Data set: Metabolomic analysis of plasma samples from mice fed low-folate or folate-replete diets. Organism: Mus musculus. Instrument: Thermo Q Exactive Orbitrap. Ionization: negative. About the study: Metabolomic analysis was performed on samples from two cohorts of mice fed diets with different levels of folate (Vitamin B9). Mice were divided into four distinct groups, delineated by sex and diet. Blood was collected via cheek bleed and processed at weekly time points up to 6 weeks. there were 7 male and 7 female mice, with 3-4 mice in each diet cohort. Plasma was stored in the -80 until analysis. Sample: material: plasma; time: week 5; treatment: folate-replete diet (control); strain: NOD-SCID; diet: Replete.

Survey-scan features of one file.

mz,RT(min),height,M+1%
103.040,4.26,7.9e5,5
146.909,4.26,3.0e5,-
87.009,4.38,1.7e6,3
94.981,4.40,3.8e6,-
214.019,4.40,6.4e5,9
128.036,4.46,1.0e6,-
94.981,4.50,4.0e6,-
128.036,4.62,1.7e6,5
174.078,4.62,2.9e5,11
348.043,4.64,3.7e5,12
110.976,4.64,3.2e5,-
218.104,4.68,1.1e6,10
112.052,4.68,2.7e5,-
115.071,4.70,4.2e5,-
166.055,4.74,3.3e6,-
164.072,4.76,7.0e5,-
172.958,4.80,7.2e5,-
166.018,4.86,3.9e5,-
166.055,4.90,3.4e6,-
111.020,4.98,6.2e5,-
164.072,5.00,5.6e6,10
166.018,5.00,1.6e6,-
243.063,5.00,3.7e5,9
408.142,5.00,2.6e5,23
338.038,5.02,6.0e5,11
147.046,5.02,2.7e5,10
174.099,5.06,2.1e6,-
181.051,5.10,1.7e6,10
196.029,5.22,5.4e5,6
172.958,5.28,1.1e6,-
166.055,5.32,3.6e6,-
103.040,5.32,8.6e5,4
135.032,5.40,4.1e5,5
172.958,5.44,1.3e6,-
89.025,5.44,1.0e6,-
139.007,5.44,5.5e5,-
94.981,5.46,3.9e6,-
89.025,5.52,6.1e6,-
137.105,5.54,5.7e5,-
89.025,5.58,2.9e7,-
166.055,5.62,3.7e6,-
304.053,5.64,4.2e5,-
336.899,5.66,4.0e5,26
187.049,5.66,4.0e5,-
89.025,5.70,1.3e8,-
130.088,5.70,1.0e7,7
89.025,5.72,1.3e8,3
137.105,5.72,1.5e6,-
269.980,5.72,9.2e5,-
221.013,5.72,7.5e5,-
348.954,5.72,5.8e5,16
94.981,5.74,4.3e6,-
192.998,5.74,4.8e5,-
87.009,5.74,4.1e5,-
366.964,5.74,4.1e5,22
187.042,5.76,3.9e7,7
186.046,5.76,9.8e6,2
270.976,5.76,4.0e6,-
288.987,5.76,1.2e6,-
115.021,5.76,5.6e5,-
271.975,5.76,3.7e5,-
287.990,5.76,2.9e5,-
91.029,5.77,8.8e5,-
89.027,5.79,9.5e5,-
89.022,5.81,7.3e5,-
89.025,5.85,8.6e7,-
166.055,5.87,4.0e6,-
103.040,5.89,6.9e5,-
76.970,5.93,4.7e5,-
94.981,5.99,3.9e6,-
152.003,6.07,2.8e5,-
137.105,6.13,1.2e6,-
304.053,6.13,2.9e5,11
267.074,6.17,2.4e6,11
135.032,6.19,4.4e5,6
196.073,6.23,4.1e5,8
139.007,6.25,5.6e5,-
129.039,6.29,3.0e5,-
94.981,6.33,4.0e6,-
322.010,6.33,4.7e5,12
302.001,6.35,9.8e5,-
111.020,6.35,3.0e5,-
128.036,6.37,7.0e6,6
155.010,6.37,3.6e5,-
89.025,6.39,2.4e6,-
148.044,6.39,1.8e6,10
203.083,6.41,1.3e7,13
154.058,6.41,6.0e5,-
414.172,6.41,5.2e5,18
116.051,6.41,3.5e5,-
139.052,6.41,2.7e5,-
377.049,6.43,1.5e6,16
225.065,6.43,8.6e5,12
429.156,6.43,7.0e5,23
172.958,6.52,1.6e6,-
94.981,6.58,3.9e6,-
139.007,6.64,6.4e5,4
94.981,6.66,4.0e6,-
172.958,6.66,2.0e6,-
154.948,6.66,1.1e6,-
187.073,6.66,5.1e5,8
163.062,6.68,1.5e6,-
166.055,6.78,3.7e6,-
163.062,6.80,7.9e6,7
119.035,6.80,7.2e5,-
146.046,6.80,4.3e5,6
124.992,6.82,1.0e7,2
327.131,6.82,5.2e5,13
185.044,6.82,3.1e5,-
223.029,6.84,5.4e5,6
137.036,6.88,2.6e6,6
93.046,6.88,3.8e5,6
189.041,6.90,5.0e5,10
94.981,6.92,4.1e6,-
243.063,6.96,2.5e6,10
170.997,6.98,6.8e5,-
139.007,6.98,6.7e5,-
154.948,7.02,1.3e6,-
173.958,7.04,2.6e5,15
172.958,7.06,2.5e6,-
151.027,7.12,2.2e6,-
166.055,7.16,3.9e6,-
632.176,7.16,6.6e5,41
259.130,7.16,5.5e5,14
116.072,7.20,6.4e6,5
122.086,7.20,4.3e5,-
191.020,7.24,6.5e5,6
151.027,7.26,7.9e6,5
129.020,7.26,4.6e5,6
152.996,7.36,1.0e6,-
139.007,7.40,5.6e5,-
94.981,7.44,4.4e6,-
114.056,7.48,2.2e6,5
154.948,7.48,1.2e6,-
120.070,7.50,3.9e5,-
287.126,7.64,2.9e5,15
179.057,7.66,3.8e5,18
354.033,7.68,1.7e6,13
202.049,7.68,7.3e5,10
364.060,7.68,3.8e5,11
180.067,7.70,6.9e6,10
190.094,7.70,1.7e6,-
383.123,7.70,7.2e5,19
391.155,7.71,4.2e5,18
105.019,7.75,4.1e5,-
172.958,7.77,2.0e6,-
76.970,7.77,5.3e5,-
149.046,7.77,2.9e5,-
166.055,7.89,3.2e6,-
123.902,7.91,5.0e5,-
172.958,7.95,2.3e6,-
277.087,8.01,3.3e5,11
313.069,8.01,3.1e5,-
135.030,8.09,1.1e6,6
167.021,8.11,2.9e5,-
154.948,8.13,1.1e6,-
173.094,8.17,2.7e5,8
164.039,8.21,4.0e5,-
167.021,8.23,1.8e7,-
94.981,8.29,4.4e6,-
167.021,8.31,2.3e7,5
335.050,8.31,7.2e6,10
189.004,8.31,6.4e5,5
166.014,8.31,4.0e5,-
168.019,8.31,3.5e5,-
357.032,8.31,2.8e5,12
166.055,8.33,2.8e6,-
115.077,8.39,3.1e5,-
245.044,8.41,6.7e5,7
80.917,8.41,3.5e5,-
135.030,8.43,4.9e6,4
123.902,8.43,7.8e5,-
78.919,8.43,3.4e5,-
178.816,8.43,3.3e5,-
239.004,8.43,3.0e5,-
125.900,8.43,2.8e5,-
170.834,8.51,1.2e6,-
167.837,8.51,1.1e6,-
157.037,8.54,9.5e5,4
92.928,8.54,6.4e5,-
226.997,8.54,4.6e5,7
346.163,8.54,4.1e5,15
650.142,8.56,3.2e6,42
168.837,8.56,1.1e6,-
174.829,8.56,3.2e5,-
208.935,8.58,5.1e6,-
210.932,8.58,2.2e6,-
286.913,8.58,1.7e6,-
232.925,8.58,1.7e6,-
172.831,8.58,9.6e5,-
288.910,8.58,7.9e5,-
209.935,8.58,5.3e5,-
268.902,8.58,3.6e5,-
287.912,8.58,3.0e5,11
191.020,8.58,3.0e5,8
312.909,8.60,9.1e5,24
330.920,8.60,8.2e5,23
258.922,8.60,6.9e5,-
276.932,8.60,3.4e5,-
246.058,8.62,8.8e5,9
92.928,8.62,8.6e5,-
94.925,8.62,6.3e5,-
96.970,8.62,5.9e5,-
196.065,8.62,3.2e5,-
195.811,8.62,3.2e5,-
170.834,8.64,1.8e6,-
134.866,8.66,3.1e6,-
132.868,8.66,3.1e6,-
319.007,8.66,5.1e5,17
197.808,8.66,3.9e5,-
136.863,8.68,9.0e5,-
169.835,8.70,1.7e6,-
167.837,8.70,1.2e6,-
171.832,8.72,7.4e5,-
71.014,8.74,2.8e5,-
215.033,8.78,2.4e7,7
166.055,8.78,2.2e6,-
293.011,8.78,8.3e5,7
154.063,8.80,1.4e6,-
113.025,8.86,1.0e6,-
118.051,8.88,4.9e6,4
298.115,8.88,2.1e6,11
123.902,8.89,8.3e5,-
123.062,8.89,4.9e5,-
318.097,8.93,3.7e5,-
154.063,8.95,1.2e7,7
163.074,8.95,4.1e6,-
88.041,8.95,2.2e6,-
171.007,8.95,8.4e5,-
71.014,8.95,4.8e5,-
307.114,8.95,2.6e5,-
132.868,8.97,1.1e6,-
283.114,8.97,4.6e5,8
334.127,8.97,3.5e5,18
383.101,8.97,2.8e5,18
195.052,8.99,3.4e6,7
130.062,8.99,1.0e6,6
310.126,8.99,6.5e5,11
125.900,8.99,3.3e5,-
88.041,9.01,2.4e6,4
130.051,9.03,2.9e5,9
165.041,9.05,1.1e6,6
143.108,9.07,3.9e5,-
71.014,9.11,7.7e5,-
359.121,9.13,6.9e5,14
438.986,9.13,3.7e5,23
95.014,9.13,2.7e5,-
367.106,9.15,2.6e7,14
366.110,9.15,6.3e6,-
179.057,9.15,2.5e6,7
283.030,9.15,2.0e6,6
445.084,9.15,9.5e5,21
546.173,9.15,8.1e5,-
85.030,9.15,5.5e5,-
119.035,9.15,5.1e5,-
463.094,9.15,4.1e5,22
87.009,9.15,3.2e5,-
547.170,9.17,3.5e6,20
89.025,9.17,2.5e6,4
113.025,9.17,2.3e6,6
161.046,9.17,9.4e5,7
101.025,9.17,8.8e5,6
71.014,9.17,8.2e5,5
143.035,9.17,6.7e5,7
282.034,9.17,5.3e5,-
125.900,9.17,3.9e5,-
131.035,9.17,3.6e5,-
361.008,9.19,2.8e6,13
169.099,9.19,2.9e5,-
360.012,9.21,6.5e5,-
128.036,9.24,1.6e6,6
125.900,9.24,3.2e5,-
325.126,9.26,3.6e6,12
91.022,9.26,5.4e5,-
139.007,9.26,4.2e5,-
239.065,9.26,3.1e5,-
145.062,9.28,3.2e7,0
127.052,9.28,3.0e6,6
146.066,9.28,1.7e6,13
313.114,9.28,1.6e6,11
167.044,9.28,1.0e6,4
319.028,9.30,7.5e5,11
131.046,9.34,4.2e5,-
304.071,9.34,2.9e5,-
292.059,9.36,1.3e6,8
487.179,9.38,6.4e5,22
124.008,9.40,3.8e7,0
91.022,9.40,4.7e5,-
335.096,9.40,3.5e5,-
125.011,9.42,8.8e5,-
131.046,9.42,6.9e5,-
125.007,9.42,3.2e5,-
271.004,9.44,2.1e6,4
79.957,9.44,3.1e5,-
124.003,9.44,2.9e5,-
249.023,9.46,4.9e5,-
466.125,9.48,8.8e6,16
341.110,9.48,4.0e6,12
377.087,9.48,4.8e5,14
172.958,9.50,1.5e6,-
297.973,9.50,8.4e5,-
131.046,9.50,8.0e5,5
165.020,9.50,3.2e5,13
143.108,9.54,3.8e5,-
375.951,9.56,7.5e5,17
94.981,9.59,4.6e6,-
123.902,9.59,4.7e5,-
188.057,9.65,8.4e5,9
91.022,9.65,5.3e5,-
154.948,9.71,1.7e6,-
186.005,9.71,3.0e5,8
114.020,9.71,2.7e5,-
172.958,9.73,3.2e6,-
217.084,9.73,2.7e5,9
166.055,9.77,1.7e6,-
104.036,9.79,2.8e6,3
286.061,9.79,1.1e6,8
278.001,9.79,7.8e5,-
231.060,9.79,6.1e5,6
108.043,9.79,4.5e5,-
143.108,9.79,3.7e5,-
214.049,9.81,3.7e5,5
94.981,9.87,4.6e6,-
170.997,9.89,5.5e5,-
146.046,9.91,6.3e6,6
152.060,9.91,3.2e6,-
128.036,9.91,1.1e6,7
147.043,9.91,6.1e5,5
134.050,9.91,4.5e5,-
168.028,9.91,3.1e5,6
306.077,9.91,3.1e5,16
131.083,9.95,5.7e6,6
174.089,9.95,4.0e6,7
196.071,9.95,7.4e5,6
348.055,9.95,3.4e5,13
247.094,9.95,2.9e5,10
371.167,9.97,3.8e5,11
174.041,9.99,3.2e6,6
172.958,10.07,3.6e6,-
137.041,10.07,3.4e6,-
154.948,10.07,2.0e6,-
160.062,10.07,9.6e5,7
91.022,10.07,4.8e5,-
115.040,10.07,3.4e5,-
159.030,10.09,2.0e6,6
132.031,10.09,1.5e6,5
123.902,10.09,4.4e5,-
94.981,10.11,5.0e6,-
166.055,10.17,1.7e6,-
171.007,10.17,6.9e5,5
123.902,10.17,3.6e5,-
224.024,10.21,6.6e5,7
173.958,10.25,5.4e5,16
172.958,10.27,5.2e6,-
154.948,10.27,2.7e6,-
232.925,10.27,1.6e6,-
292.892,10.27,5.9e5,-
174.955,10.27,3.5e5,-
155.947,10.27,2.8e5,14
147.030,10.29,5.4e5,-
310.903,10.29,3.8e5,-
274.105,10.31,1.2e6,11
172.958,10.35,5.1e6,-
154.948,10.35,2.6e6,-
76.970,10.35,6.1e5,-
94.981,10.37,5.1e6,-
89.025,10.37,6.6e5,-
117.020,10.42,2.1e6,4
147.030,10.50,2.4e6,-
129.020,10.50,1.5e6,5
91.022,10.50,5.4e5,-
258.922,10.52,3.0e5,-
390.982,10.52,2.6e5,15
209.031,10.54,3.1e5,10
191.020,10.56,1.8e6,7
87.009,10.56,7.4e5,4
101.025,10.60,2.0e6,-
76.970,10.62,5.9e5,-
239.017,10.62,3.5e5,9
145.015,10.68,7.4e6,6
101.025,10.68,3.3e6,4
150.031,10.68,4.3e5,-
94.981,10.74,4.5e6,-
174.947,10.82,4.0e5,-
123.902,10.82,3.9e5,-
193.036,10.86,3.3e5,9
234.914,10.90,1.4e6,-
123.902,10.90,4.0e5,-
174.947,10.92,1.7e6,-
89.025,10.92,7.0e5,-
179.057,10.92,3.6e5,9
94.981,10.96,4.2e6,-
254.914,10.96,3.2e5,-
235.992,10.98,3.2e5,-
96.970,11.00,2.1e6,-
314.966,11.00,9.0e5,-
143.108,11.00,3.7e5,-
133.015,11.02,2.1e7,4
115.004,11.02,2.0e6,6
236.989,11.02,1.2e6,-
